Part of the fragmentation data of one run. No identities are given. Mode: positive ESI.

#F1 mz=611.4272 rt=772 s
m/z;Intensität
135.0070;398
153.0257;442
155.9696;239
158.9655;310
184.8831;301
193.0826;336
200.8587;319
200.9525;1000
223.0763;460
225.0426;301
226.9571;416
239.0928;434
268.8587;274
270.9776;310
281.0391;372
281.0624;425
283.2823;389
303.1105;274
330.3935;257
342.1157;487
345.9179;301
347.1776;274
353.9561;239
417.1180;354
418.9818;398
420.0172;407
458.3478;283
563.1618;257
576.8849;416
603.3836;310
609.3356;265
609.7609;425
611.4261;682

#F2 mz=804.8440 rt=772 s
m/z;Intensität
129.9866;243
158.9635;1000
226.9506;989
227.9481;227
265.9464;162
265.9686;254
283.2623;157
284.9564;157
302.8472;168
319.1991;260
329.2433;151
340.1747;173
362.9302;514
363.9361;308
364.9212;184
400.9134;227
404.0238;189
404.9244;157
413.0428;189
430.9174;222
431.9295;184
436.8617;195
465.2251;184
483.7494;249
495.8358;281
498.8757;195
553.3711;205
587.5413;189
590.7490;216
601.0099;178
664.4409;238
702.8895;211
723.4585;222
739.5048;238
801.5063;260
802.5829;184

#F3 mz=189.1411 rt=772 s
m/z;Intensität
102.9556;358
117.0362;292
120.0832;113
128.9611;349
143.0787;509
144.0875;500
146.0965;340
158.0620;274
158.0995;302
159.0946;934
160.1186;453
168.0720;519
171.0934;1000
172.1109;406
173.1045;255
174.1154;858
187.1306;349

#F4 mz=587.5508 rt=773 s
m/z;Intensität
131.9845;173
180.0918;148
193.0740;177
214.9966;135
234.1586;266
265.9585;156
270.9740;203
281.3257;21
343.0952;122
364.1303;127
380.9279;131
404.8078;139
432.2434;127
450.3166;51
480.2051;131
482.2091;72
486.9892;148
505.3692;122
509.1660;51
554.3520;165
554.8884;131
558.9747;173
569.9212;152
584.3608;228
584.6110;169
585.4400;152
585.4776;30
585.5113;160
587.5457;1000

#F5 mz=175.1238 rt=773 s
m/z;Intensität
117.0512;374
118.0587;345
124.0076;288
129.0423;252
133.0751;770
144.0791;374
145.0768;914
146.0767;453
147.0881;50
157.0750;345
158.9764;317
159.0928;813
160.0498;374
160.0985;1000
160.1581;166
161.0914;180
161.1116;295
172.0976;223
173.1122;360
175.1247;741

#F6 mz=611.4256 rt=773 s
m/z;Intensität
119.9544;79
134.9992;70
147.0674;88
172.0062;59
200.9485;157
207.0261;50
225.0442;66
226.9452;48
227.9422;66
243.9562;98
252.2004;48
268.9889;71
283.2921;66
284.2643;59
287.0328;54
299.0523;52
301.1659;55
311.9191;62
327.2099;64
355.0582;104
357.0591;64
378.9533;66
385.9398;66
427.3086;59
473.1136;82
473.3171;55
524.8144;62
545.3979;48
599.5999;48
602.3859;55
604.9581;71
609.3359;179
609.3915;73
609.4436;66
609.8387;75
611.4186;1000

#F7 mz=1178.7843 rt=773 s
m/z;Intensität
158.9631;126
185.0046;123
193.0823;114
198.9674;142
226.9499;1000
227.9529;114
265.9585;102
294.9393;166
333.9588;130
362.9278;431
363.9177;133
364.9347;151
378.8990;99
388.8543;120
430.9162;554
434.0162;117
437.1940;139
480.8509;117
498.8929;259
498.9512;114
503.5766;102
540.9033;123
544.2272;105
563.8083;130
566.8804;259
587.5454;102
634.8771;126
664.8094;105
702.8755;120
730.8102;126
836.5908;102
841.0524;99
855.8412;114
945.7380;120
977.7899;111
984.8665;108

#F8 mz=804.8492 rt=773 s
m/z;Intensität
129.9982;203
158.9583;353
226.9532;1000
247.7196;208
264.9306;155
265.9682;235
327.2207;150
329.2354;182
352.8332;278
362.8667;139
362.9193;257
366.2450;160
388.1443;267
430.9092;203
463.2048;225
467.2401;177
498.8934;401
498.9246;198
565.3737;118
566.8783;198
635.4036;118
664.3118;112
667.5629;160
681.5507;160
711.2292;118
739.5038;134
744.5133;251
763.4705;150
764.1920;177
772.6055;128
783.4755;160
783.5367;214
784.5677;358
795.0049;214
801.6124;144
802.4579;134

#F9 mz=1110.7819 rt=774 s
m/z;Intensität
158.9657;256
212.0302;150
226.9153;185
226.9514;974
227.8997;207
227.9598;220
238.2882;189
265.9585;167
280.9920;194
282.9605;185
294.9400;172
362.9278;498
404.7397;137
418.9242;172
430.9133;1000
431.9291;150
434.8915;207
467.3605;137
469.9716;172
475.3519;137
498.8970;418
504.2557;154
505.2171;172
540.0657;163
566.8541;198
566.8970;185
570.1778;159
691.9193;176
702.8661;172
703.5747;185
706.0423;189
723.5486;176
796.8016;163
895.0765;141
945.8237;150
986.9108;154

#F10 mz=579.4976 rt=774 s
m/z;Intensität
173.1331;104
183.0929;271
200.9544;344
262.8839;312
265.9650;427
297.3373;521
301.3662;365
314.1905;375
315.8614;250
348.0418;375
355.2411;479
373.1601;292
389.0447;52
489.3506;271
498.5734;375
513.4775;271
519.3527;312
536.4180;365
550.7096;302
555.0432;594
577.1806;333
577.4073;677
577.8789;406
579.4926;1000

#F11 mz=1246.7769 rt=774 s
m/z;Intensität
120.9986;195
158.9649;390
175.9571;203
216.0397;141
226.9500;1000
232.9025;166
243.9406;162
261.0831;141
265.9570;261
330.2592;154
336.9224;187
354.7949;154
362.9164;398
367.0758;162
396.9218;166
404.9720;141
418.9283;170
421.9319;145
430.9127;552
498.8901;174
514.8856;154
533.8627;166
566.8989;178
567.9179;187
624.8470;178
657.5474;195
702.8395;270
702.8841;170
704.8740;158
741.8492;149
768.7893;158
770.8281;141
985.7286;187
1025.6418;154
1174.6917;154
1207.7666;162

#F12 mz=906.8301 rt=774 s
m/z;Intensität
122.9971;57
158.9638;227
160.1533;57
226.9517;1000
227.9572;50
242.9256;48
242.9473;63
257.0791;74
264.9181;73
265.9525;47
270.9679;70
294.9355;66
313.1265;94
330.2525;48
355.0580;51
362.9228;195
363.9310;53
364.9214;73
415.0356;48
423.1723;53
430.9178;221
431.6609;61
439.8163;53
498.9100;63
541.1218;51
554.1442;51
560.1292;70
624.8849;66
702.8212;53
702.8752;70
709.4005;67
742.4144;54
788.7279;54
838.9022;53
840.0094;67
902.3872;48

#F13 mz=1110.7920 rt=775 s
m/z;Intensität
158.9594;84
178.1449;95
192.8643;86
221.0889;95
221.1336;98
225.8795;79
226.9511;1000
227.9512;81
228.9650;98
265.9947;117
266.9661;98
283.9897;81
294.9347;131
295.9426;88
320.8620;103
362.9323;303
366.8553;81
375.2590;91
401.9265;95
427.8814;79
428.1573;95
430.9074;506
432.9106;112
566.8937;229
567.9189;124
631.8076;107
632.7435;88
634.8782;112
634.9182;88
639.1227;95
690.7850;81
702.8740;115
728.8328;146
1015.3057;86
1043.8966;119
1107.2374;91

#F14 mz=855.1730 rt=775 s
m/z;Intensität
116.1294;225
129.9803;249
138.9640;254
174.9398;272
191.0553;243
200.9519;214
216.9186;243
226.9506;1000
243.9380;225
265.9590;549
284.8356;237
308.9040;208
310.9397;208
320.8691;289
362.9349;220
388.8550;312
416.9800;237
417.1914;260
430.9131;353
441.2905;243
464.8906;254
477.0926;208
491.2244;214
498.9077;220
522.8657;243
534.1901;214
566.8759;231
605.4047;237
629.0941;260
764.5510;272
795.1073;220
819.5651;272
832.0966;301
836.6728;220
853.6723;254
855.1766;249

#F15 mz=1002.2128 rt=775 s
m/z;Intensität
158.9634;393
200.9463;500
216.9186;357
226.9466;1000
243.9380;482
270.3261;464
293.1383;330
321.8789;348
336.9172;393
342.3699;464
345.2225;420
352.8974;322
362.9247;696
376.8685;428
382.1377;330
386.8638;339
388.8589;312
420.8867;393
422.8939;455
430.9128;759
441.2951;447
458.8440;312
525.8154;375
528.8994;322
537.8858;322
547.0875;375
553.8678;402
582.8521;411
588.5455;348
647.2949;393
673.8835;339
830.6963;348
831.8956;393
867.5743;384
868.4656;500
998.7078;322

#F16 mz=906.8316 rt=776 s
m/z;Intensität
106.9438;78
123.0458;91
129.9895;89
158.9657;139
191.9810;106
200.9579;87
213.1278;84
226.9521;1000
228.9532;97
242.9384;95
275.1319;97
285.0577;89
292.9854;80
294.9297;251
294.9562;78
295.9602;119
326.3008;117
359.9033;89
362.9281;327
429.9843;82
430.8349;78
430.9109;234
432.9278;82
438.2447;91
465.1745;95
465.2045;78
467.2071;84
490.8635;84
498.9046;78
530.8564;91
664.4575;95
681.4125;95
702.8674;87
714.8188;84
767.5212;78
772.8127;93

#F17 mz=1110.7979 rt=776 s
m/z;Intensität
158.9653;193
212.9390;163
226.9525;1000
227.9476;167
242.9415;172
253.0173;155
264.9346;172
265.9580;201
294.9484;197
294.9549;234
362.9279;875
430.2773;180
430.9113;615
432.9692;201
463.0778;251
476.1765;234
498.8594;155
498.9115;163
540.8911;218
566.8918;619
567.8988;284
568.8972;197
578.2923;197
595.3547;163
634.8719;167
635.3253;167
723.4706;197
739.2085;197
770.7991;184
796.8041;155
891.4210;163
892.0986;205
908.6171;176
958.3240;159
1032.6301;163
1043.7566;184

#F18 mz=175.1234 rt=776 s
m/z;Intensität
103.0629;252
119.0561;318
130.0508;113
132.0856;318
134.0946;265
138.1512;278
142.0263;265
144.0854;292
145.0771;477
146.0899;311
148.1124;298
149.1218;199
159.0927;987
160.1010;1000
161.1117;271
162.1065;172
175.1260;749

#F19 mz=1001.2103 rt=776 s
m/z;Intensität
145.9645;284
158.9631;399
164.9187;277
226.9501;1000
252.9540;277
265.9572;338
268.0342;270
302.9863;257
318.8584;291
320.8660;216
321.8472;216
326.9302;257
367.0388;216
383.1894;250
385.1829;351
388.8477;257
404.9332;257
417.9281;263
418.8522;250
431.9262;230
435.2541;243
444.9407;284
446.8992;230
456.8376;284
456.8755;277
487.1576;270
493.8002;385
508.4627;324
587.5474;487
588.5608;230
591.8148;270
705.9229;250
798.5974;230
888.8320;263
999.6968;304
1001.2007;277

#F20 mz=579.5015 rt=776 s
m/z;Intensität
175.9577;271
203.1476;222
204.1559;376
224.0975;284
252.8907;161
265.9691;290
298.3034;167
305.9626;346
306.8998;241
335.1102;117
407.2595;265
420.2750;185
435.3787;31
443.3300;271
543.2172;284
563.9283;191
576.4081;204
576.8573;228
576.9003;191
577.3976;253
577.5076;161
579.5039;1000

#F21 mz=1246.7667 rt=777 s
m/z;Intensität
158.9656;292
170.8419;268
197.9671;298
226.9511;1000
294.9420;393
315.1553;298
353.9305;232
362.9227;185
379.1637;202
418.8563;196
430.9125;244
437.1918;196
466.2182;268
471.3505;196
498.9028;232
566.8777;208
567.9102;179
592.9387;179
634.8588;280
634.8989;232
635.8873;190
670.8344;196
676.8326;214
694.4255;190
702.7853;190
702.8310;333
702.8773;345
702.9594;190
703.9005;238
922.6978;185
937.0330;185
1042.8436;214
1042.9208;190
1060.2500;315
1179.6803;220
1243.3180;232

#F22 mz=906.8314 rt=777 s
m/z;Intensität
130.9920;94
135.8935;113
152.0474;157
158.9612;297
179.0439;105
200.8052;113
211.0522;108
217.1297;97
226.9525;1000
227.9529;123
228.9589;97
257.2866;123
283.2646;108
294.9423;165
295.9358;108
307.9707;115
352.9085;100
362.9229;451
387.2357;126
422.8939;102
427.8690;102
430.9157;210
431.9226;123
474.8867;108
498.8943;186
570.8395;123
631.8525;126
634.8799;126
639.0773;126
695.8735;121
699.8168;126
702.8422;134
837.5710;97
846.5287;129
874.0524;134
903.5853;173

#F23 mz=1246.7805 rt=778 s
m/z;Intensität
158.9662;239
186.1409;181
187.2423;190
197.9820;171
216.9215;176
226.9505;1000
227.9591;205
242.9318;224
264.8597;166
265.9524;185
268.1250;195
307.8554;185
336.9193;200
362.9312;454
367.2633;190
426.1417;200
430.9124;595
449.0849;166
469.9508;205
472.9673;254
498.9018;337
513.9203;215
522.7836;181
553.9099;195
577.8416;219
581.5170;195
605.4389;234
634.8836;219
702.8598;419
702.8967;200
724.4816;181
734.2643;181
855.4991;190
1178.7080;205
1181.2172;229
1222.8179;195

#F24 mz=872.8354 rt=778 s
m/z;Intensität
118.0764;233
158.9652;567
159.9670;170
161.1017;159
189.1837;126
198.9818;130
216.0927;122
216.9274;170
226.9523;1000
228.9499;144
256.9611;133
264.9278;137
289.2123;167
294.9357;130
333.2505;152
336.9083;119
337.2189;163
361.7800;148
362.9377;319
395.9832;163
410.1922;141
430.9204;137
468.9030;126
469.1228;122
534.2085;126
570.5210;163
595.8103;133
615.3470;133
621.3405;126
637.8201;137
656.8036;144
674.4570;189
721.4366;133
724.4388;167
809.6638;144
870.6988;159

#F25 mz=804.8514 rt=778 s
m/z;Intensität
129.9847;168
130.0098;267
156.9879;243
158.9619;475
197.9724;178
200.9576;188
226.9490;1000
258.1397;183
262.1717;267
265.9653;178
284.9532;322
294.9333;178
301.2251;337
329.2385;168
348.8783;193
362.9332;248
379.9193;213
395.8684;168
401.9264;203
430.9128;228
432.9519;173
453.3549;208
465.2123;183
468.8986;173
476.3582;233
498.8852;317
515.9120;168
611.4185;193
618.3426;173
618.9416;193
704.8012;238
723.5016;168
727.5008;198
736.5582;188
773.5143;218
783.5325;188

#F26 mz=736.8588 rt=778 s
m/z;Intensität
106.9457;271
151.1505;295
158.9659;1000
184.8831;364
187.0218;403
226.9516;744
265.9492;318
270.9056;264
272.9207;310
284.8524;380
294.9353;279
296.2782;271
320.8655;287
334.8620;256
361.2086;302
362.9231;256
404.9086;295
430.9100;357
437.1739;380
504.8601;333
507.0179;333
511.3203;442
524.4368;318
568.2319;271
587.5608;256
656.5078;271
665.9349;256
666.6027;287
667.0858;341
670.3644;326
687.6498;264
709.7025;326
732.9436;264
733.5591;264
734.5467;876
734.9926;264

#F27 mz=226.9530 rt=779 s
m/z;Intensität
117.0557;158
141.0742;505
156.0816;346
158.0997;228
162.1063;119
163.1495;465
168.0825;307
169.0753;456
170.0804;456
180.0628;465
182.0857;465
183.0960;386
184.0965;416
185.1165;614
186.1030;465
195.1041;327
196.0932;1000
196.1103;584
197.0854;386
197.1053;436
198.1281;446
208.1707;327
208.7943;208
209.1097;802
210.0986;446
210.1248;406
211.1321;515
212.1306;396
213.1421;446
225.1260;396
225.1332;337

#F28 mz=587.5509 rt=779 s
m/z;Intensität
151.1555;71
158.9653;68
165.1665;43
200.9605;42
202.9942;43
235.0310;55
265.9720;52
318.8652;48
329.2407;40
336.9267;52
345.1413;62
392.7504;61
397.0496;42
414.2009;54
421.1972;45
438.7361;51
440.6684;39
444.9738;44
490.7263;44
499.4593;51
504.1227;40
510.7671;48
519.5216;45
538.1953;44
538.9343;51
546.3012;36
548.9047;38
555.3820;60
555.8746;44
567.7910;48
569.7134;36
572.3530;46
585.3737;60
587.5447;1000

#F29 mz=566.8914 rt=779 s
m/z;Intensität
108.0850;206
132.0877;109
158.9316;187
158.9636;670
159.1073;79
160.1660;79
161.0134;135
177.8930;146
210.9973;202
224.9711;124
226.9521;1000
229.9690;176
240.8734;120
267.7017;79
281.2944;157
281.3230;94
282.2808;528
283.2852;120
294.9404;172
298.9221;112
310.3040;491
311.1224;90
311.3058;146
311.3313;214
327.3403;150
362.9206;198
364.0399;142
450.2373;101
457.3048;105
517.1472;86
532.3473;131
552.3046;101
563.3937;124
564.3721;109
564.4099;116
564.6125;120

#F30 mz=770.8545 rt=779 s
m/z;Intensität
105.1075;88
109.0742;70
116.0544;107
124.9294;76
158.9625;122
159.0144;97
180.0040;67
226.9510;1000
231.0214;78
235.1286;88
252.8778;76
330.8968;65
336.9377;84
339.1626;72
340.6781;107
360.2146;69
362.9260;232
371.1605;70
388.8630;72
429.3073;90
430.9184;164
431.9133;70
432.9066;65
438.1984;67
456.8878;72
461.3229;91
465.1955;84
469.2825;88
498.8945;143
513.2531;80
641.6009;65
695.2230;65
740.3392;70
754.0106;86
766.9857;65
769.0596;101

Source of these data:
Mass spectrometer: impact
Run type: blank
Project: Psychotria Plant Extracts
Tags: Psychotria, Plant
MassIVE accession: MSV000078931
